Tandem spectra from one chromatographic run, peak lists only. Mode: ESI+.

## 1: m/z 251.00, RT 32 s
98.984: 74
174.992: 100

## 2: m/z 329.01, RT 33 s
98.984: 15
174.992: 34
176.989: 17
251.000: 55
252.003: 7
252.997: 100
273.818: 7

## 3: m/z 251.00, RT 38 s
98.984: 75
116.995: 2
174.992: 100

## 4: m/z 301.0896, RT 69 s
153.102: 6
171.063: 8
192.066: 2
208.061: 5
208.097: 6
209.092: 6
210.076: 2
211.087: 18
226.071: 2
227.053: 14
237.102: 4
241.068: 4
243.086: 3
252.247: 2
255.133: 2
264.087: 4
264.105: 2
264.122: 4
265.097: 31
268.044: 2
268.081: 16
268.118: 7
269.113: 11
269.149: 10
271.115: 3
273.818: 13
282.062: 3
282.097: 39
282.133: 15
283.079: 4
283.108: 100
283.128: 18
283.144: 3
283.169: 19
284.103: 16
284.179: 4

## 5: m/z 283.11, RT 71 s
66.055: 3
71.038: 3
82.056: 3
98.991: 3
139.832: 3
144.982: 3
158.985: 4
163.061: 3
171.053: 3
171.802: 4
177.006: 3
177.112: 6
183.144: 3
209.092: 13
210.235: 3
211.087: 21
223.087: 19
235.087: 17
237.159: 7
239.081: 100
241.096: 6
245.071: 13
247.086: 16
250.071: 4
251.139: 11
252.246: 6
254.129: 5
264.087: 20
264.103: 6
264.123: 5
265.072: 4
265.097: 27
265.117: 5
265.868: 3
271.087: 5
273.818: 36

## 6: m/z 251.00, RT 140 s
98.984: 74
174.992: 100
216.018: 2

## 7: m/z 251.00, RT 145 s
98.984: 73
174.992: 100
193.003: 2

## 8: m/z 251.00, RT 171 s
98.984: 80
174.992: 100
193.003: 3
216.018: 2

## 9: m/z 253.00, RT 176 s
67.084: 2
72.886: 3
76.085: 2
79.993: 2
98.984: 100
120.055: 2
174.992: 65
175.995: 4
176.989: 56
179.187: 3
180.216: 2
187.090: 3
204.973: 2
205.036: 2
209.051: 2
226.741: 3
238.010: 2
245.182: 2

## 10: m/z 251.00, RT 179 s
98.984: 71
174.992: 100

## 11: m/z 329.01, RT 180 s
98.984: 13
174.992: 33
176.989: 15
251.000: 56
252.003: 7
252.997: 100
273.817: 2

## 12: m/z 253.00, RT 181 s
60.054: 3
64.014: 3
66.994: 2
94.017: 3
96.042: 3
98.984: 100
102.024: 3
108.947: 3
110.843: 3
111.879: 3
117.982: 3
130.938: 3
154.828: 3
171.913: 2
174.992: 62
176.989: 68
214.960: 3

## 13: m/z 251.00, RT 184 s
98.984: 79
174.992: 100

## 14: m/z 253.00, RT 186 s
66.082: 3
66.091: 3
98.984: 100
105.860: 3
111.979: 3
112.918: 3
114.904: 3
138.980: 3
143.822: 3
159.807: 3
174.992: 75
176.989: 69
180.041: 3
180.215: 3
192.928: 3
210.773: 3
238.114: 3
244.859: 3

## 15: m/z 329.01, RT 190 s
98.984: 15
174.992: 33
176.989: 15
251.000: 54
252.003: 8
252.997: 100
273.818: 7

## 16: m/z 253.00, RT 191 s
55.948: 3
56.928: 2
57.926: 2
63.964: 3
68.040: 3
76.957: 3
85.951: 2
98.984: 100
114.101: 3
116.041: 3
119.028: 3
122.009: 2
165.939: 3
174.992: 61
175.996: 5
176.989: 62
228.082: 2
231.254: 3
247.717: 3

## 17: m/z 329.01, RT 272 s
98.984: 14
174.992: 34
176.989: 18
251.000: 56
252.003: 10
252.997: 100
273.818: 8

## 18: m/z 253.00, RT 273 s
73.963: 2
82.038: 2
98.984: 100
108.114: 2
122.954: 3
171.945: 2
174.992: 65
175.995: 5
176.989: 69
209.003: 3

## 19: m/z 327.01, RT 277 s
89.060: 4
98.984: 8
133.086: 13
174.992: 33
177.112: 6
221.138: 4
239.149: 4
251.000: 100
273.818: 6
283.175: 4

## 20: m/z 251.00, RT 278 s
98.984: 78
116.994: 2
174.992: 100
241.790: 2

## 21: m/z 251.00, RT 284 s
98.984: 77
174.992: 100

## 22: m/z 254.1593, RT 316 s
85.028: 10
91.039: 2
127.038: 8
145.049: 42
163.059: 100
180.085: 9

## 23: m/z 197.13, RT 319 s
84.044: 18
86.096: 5
113.070: 5
129.065: 100
141.065: 11
152.106: 2
169.133: 31

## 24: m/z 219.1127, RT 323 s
120.080: 10
159.091: 93
160.075: 26
174.090: 2
177.101: 18
191.117: 15
201.101: 100
203.142: 3

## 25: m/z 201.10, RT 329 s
159.092: 100
160.076: 33
183.092: 2
184.075: 10

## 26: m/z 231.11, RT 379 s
61.038: 2
63.094: 3
66.928: 2
85.931: 2
120.081: 81
134.900: 2
172.136: 2
174.164: 2
186.091: 100
203.118: 19
213.052: 3
216.899: 3

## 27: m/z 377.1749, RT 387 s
159.101: 9
252.238: 2
273.818: 13
275.106: 2
303.138: 59
321.148: 5
342.196: 6
359.163: 100
360.106: 2
377.175: 19

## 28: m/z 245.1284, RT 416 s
70.065: 4
120.081: 66
131.049: 4
200.107: 5
217.133: 100
228.102: 2

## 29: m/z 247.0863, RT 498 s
68.050: 5
69.990: 4
70.906: 4
73.887: 5
90.031: 4
91.090: 5
106.934: 5
110.854: 4
119.030: 5
127.940: 5
127.996: 5
129.917: 5
148.157: 5
164.845: 5
185.071: 31
190.220: 5
199.247: 5
213.066: 11
219.092: 100
220.075: 8
220.095: 14
247.086: 7

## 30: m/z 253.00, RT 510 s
55.980: 3
73.903: 3
79.941: 3
89.008: 3
95.046: 3
98.984: 100
102.882: 3
119.049: 3
133.098: 3
171.152: 3
174.992: 75
176.989: 64
246.986: 3

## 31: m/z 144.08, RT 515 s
58.027: 7
58.970: 8
62.009: 7
64.096: 7
71.989: 7
74.877: 5
108.999: 7
117.070: 19
121.081: 6
144.081: 100

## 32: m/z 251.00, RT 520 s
98.984: 78
174.992: 100

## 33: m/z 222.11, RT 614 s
134.097: 3
138.055: 4
148.112: 3
162.091: 4
176.107: 2
190.086: 23
194.117: 100
204.102: 10

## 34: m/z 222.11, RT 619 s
138.055: 4
148.112: 3
162.091: 4
176.107: 3
190.086: 20
194.117: 100
204.102: 12

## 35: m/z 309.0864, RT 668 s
93.106: 3
108.895: 2
121.156: 4
122.035: 3
146.851: 3
165.857: 2
240.086: 2
243.282: 2
252.228: 5
273.818: 28
273.855: 2
284.078: 3
291.103: 3
309.087: 100

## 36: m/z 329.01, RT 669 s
98.984: 14
174.992: 32
176.989: 16
177.055: 6
215.118: 18
216.121: 2
251.000: 52
252.003: 6
252.997: 100
273.818: 3
283.181: 3

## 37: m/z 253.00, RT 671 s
56.940: 5
95.925: 5
98.984: 100
113.076: 5
115.846: 4
117.946: 5
124.906: 4
134.853: 4
147.069: 4
155.079: 4
167.873: 4
174.992: 91
175.996: 7
176.989: 81
202.019: 4
245.873: 4

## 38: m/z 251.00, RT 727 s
98.984: 75
117.010: 2
150.109: 2
174.992: 100

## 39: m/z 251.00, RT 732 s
78.047: 2
98.984: 72
147.026: 2
174.992: 100
175.093: 2
189.103: 2
216.021: 3
220.998: 2
223.760: 2
243.802: 2
244.945: 2

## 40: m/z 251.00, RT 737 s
75.071: 2
85.984: 2
98.984: 80
105.060: 2
108.971: 2
153.845: 2
174.992: 100
177.989: 2
193.003: 3
215.018: 2

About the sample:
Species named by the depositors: Bacteria
Instrument: LTQ Orbitrap
Preparation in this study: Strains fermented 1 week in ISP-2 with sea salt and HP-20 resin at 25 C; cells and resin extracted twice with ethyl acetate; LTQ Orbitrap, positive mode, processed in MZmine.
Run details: material: fermentation extract (cells and resin, ethyl acetate); medium: ISP-2 broth with sea salt; strain: isolate KP093; method: LTQ Orbitrap positive mode
Data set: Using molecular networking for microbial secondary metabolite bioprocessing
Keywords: Actinomycetes, Bacillus
